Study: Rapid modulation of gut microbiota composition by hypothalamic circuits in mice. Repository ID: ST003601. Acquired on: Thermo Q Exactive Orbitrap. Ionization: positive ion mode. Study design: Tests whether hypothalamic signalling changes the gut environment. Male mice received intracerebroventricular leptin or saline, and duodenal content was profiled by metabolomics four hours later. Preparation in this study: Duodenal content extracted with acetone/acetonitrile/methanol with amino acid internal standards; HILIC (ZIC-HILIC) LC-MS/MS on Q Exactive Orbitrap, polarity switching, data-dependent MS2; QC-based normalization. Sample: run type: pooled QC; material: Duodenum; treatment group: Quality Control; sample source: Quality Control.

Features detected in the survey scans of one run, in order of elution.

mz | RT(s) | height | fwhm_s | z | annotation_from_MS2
148.097 | 573 | 3.7e6 | 13 | - |
118.086 | 576 | 6.1e8 | 13 | 1 | C5H12NO2+
124.100 | 576 | 7.7e7 | 13 | - |
72.081 | 576 | 3.3e7 | 10 | 1 |
81.045 | 576 | 2.0e7 | 48 | - | C4H5N2+
95.060 | 576 | 8.7e6 | 23 | - | C5H7N2+
130.086 | 576 | 3.9e6 | 16 | 1 | C6H12NO2+
123.097 | 576 | 3.2e6 | 10 | - |
100.076 | 576 | 3.1e6 | 36 | 1 |
77.091 | 576 | 2.6e6 | 13 | - |
119.083 | 576 | 2.2e6 | 13 | - |
177.102 | 579 | 1.0e8 | 10 | 1 |
160.076 | 579 | 6.5e7 | 10 | 1 |
139.119 | 579 | 3.2e6 | 32 | - |
147.076 | 579 | 1.7e6 | 13 | - |
345.213 | 583 | 3.0e6 | 13 | 1 |
141.066 | 583 | 2.3e6 | 10 | - |
246.145 | 583 | 1.7e6 | 10 | - | C10H20N3O4+
76.076 | 586 | 2.1e7 | 10 | 1 |
219.134 | 586 | 6.0e6 | 16 | 1 | Serylleucine, C9H18N2O4 [M+H]+
260.160 | 586 | 3.4e6 | 16 | 1 | C11H22N3O4+
253.118 | 586 | 3.2e6 | 13 | - | C12H17N2O4+
279.134 | 586 | 1.7e6 | 13 | 1 | C14H19N2O4+
184.064 | 586 | 1.7e6 | 13 | - | C5H14NO4S+
221.095 | 586 | 1.7e6 | 16 | 1 | C8H17N2O3S+
189.123 | 589 | 7.7e6 | 13 | 1 | C8H17N2O3+
157.097 | 589 | 5.5e6 | 13 | - | C7H13N2O2+
131.081 | 592 | 1.7e7 | 10 | - | C5H11N2O2+
120.102 | 592 | 6.2e6 | 16 | - |
158.118 | 592 | 2.3e6 | 13 | - |
203.139 | 592 | 1.7e6 | 13 | 1 | C9H19N2O3+
245.161 | 592 | 1.5e6 | 13 | - |
182.081 | 595 | 1.6e8 | 13 | 1 | Tyrosine, C9H11NO3 [M+H]+
192.108 | 595 | 1.7e7 | 13 | - |
136.076 | 595 | 1.4e7 | 13 | - | C8H10NO+
165.055 | 595 | 1.1e7 | 13 | - | C9H9O3+
123.044 | 595 | 5.4e6 | 13 | - |
138.055 | 599 | 4.0e6 | 19 | - |
119.090 | 602 | 1.1e8 | 13 | 1 |
235.165 | 602 | 9.6e7 | 13 | 1 |
118.083 | 602 | 2.7e7 | 9 | - |
118.082 | 602 | 1.9e7 | 16 | - |
118.081 | 602 | 6.6e6 | 13 | - |
118.120 | 602 | 4.4e6 | 16 | - |
118.079 | 602 | 3.6e6 | 13 | - |
230.186 | 602 | 1.8e6 | 13 | - |
119.089 | 605 | 9.6e7 | 13 | 1 |
138.055 | 605 | 2.5e7 | 9 | 1 |
118.091 | 605 | 1.0e7 | 16 | 1 |
118.090 | 605 | 9.9e6 | 16 | 1 |
144.102 | 605 | 8.5e6 | 13 | 1 |
118.052 | 605 | 4.9e6 | 13 | - |
118.092 | 605 | 4.6e6 | 16 | 1 |
118.093 | 605 | 3.0e6 | 16 | - |
140.068 | 605 | 2.1e6 | 16 | - |
118.122 | 605 | 2.0e6 | 16 | - |
131.118 | 608 | 4.8e6 | 9 | - | N-acetylputrescine, C6H14N2O [M+H]+
86.096 | 608 | 1.9e6 | 32 | 1 | C5H12N+
100.076 | 608 | 1.7e6 | 22 | - |
116.071 | 611 | 3.9e8 | 13 | 1 |
132.102 | 611 | 1.6e8 | 19 | 1 |
122.084 | 611 | 1.2e8 | 13 | - |
166.086 | 611 | 1.8e7 | 22 | - | Phenylalanine, C9H11NO2 [M+H]+
139.119 | 611 | 1.6e7 | 13 | - |
124.100 | 611 | 9.4e6 | 19 | - |
121.081 | 611 | 4.3e6 | 10 | - |
177.134 | 611 | 1.6e6 | 9 | - |
104.071 | 615 | 9.6e6 | 10 | - |
132.077 | 615 | 3.8e6 | 10 | - |
64.016 | 618 | 1.6e6 | 16 | 1 |
81.045 | 621 | 2.2e7 | 57 | - | C4H5N2+
87.044 | 621 | 5.9e6 | 13 | - |
141.113 | 621 | 5.0e6 | 19 | - |
86.060 | 621 | 3.3e6 | 10 | - | C4H8NO+
105.074 | 621 | 3.0e6 | 13 | - |
90.091 | 624 | 4.0e6 | 10 | - |
255.097 | 624 | 2.6e6 | 13 | - | Nicotinamide riboside, C11H15N2O5 [M]+
175.108 | 624 | 1.7e6 | 13 | - |
123.055 | 627 | 1.9e6 | 19 | 1 | C6H7N2O+
116.071 | 630 | 4.0e7 | 29 | 1 | C5H10NO2+
368.094 | 630 | 3.6e6 | 13 | - |
162.058 | 630 | 1.8e6 | 19 | - |
162.112 | 634 | 1.0e9 | 19 | 1 | C7H16NO3+
127.123 | 634 | 6.3e6 | 13 | 1 | C7H15N2+
141.113 | 634 | 4.8e6 | 13 | 1 |
163.110 | 634 | 3.4e6 | 19 | - |
79.990 | 634 | 3.1e6 | 16 | - |
64.016 | 634 | 3.0e6 | 16 | - |
105.042 | 634 | 1.9e6 | 28 | - |
83.060 | 637 | 8.9e7 | 32 | 1 |
95.060 | 637 | 8.9e6 | 70 | 1 | C5H7N2+
162.105 | 637 | 7.6e6 | 19 | - |
90.091 | 637 | 4.6e6 | 70 | - |
127.935 | 637 | 3.5e6 | 9 | - |
219.134 | 637 | 2.1e6 | 13 | - |
74.096 | 637 | 1.9e6 | 22 | - |
246.145 | 637 | 1.6e6 | 13 | - |
125.938 | 640 | 2.0e7 | 9 | - |
141.113 | 640 | 4.6e6 | 42 | 1 |
132.102 | 643 | 8.3e7 | 29 | - |
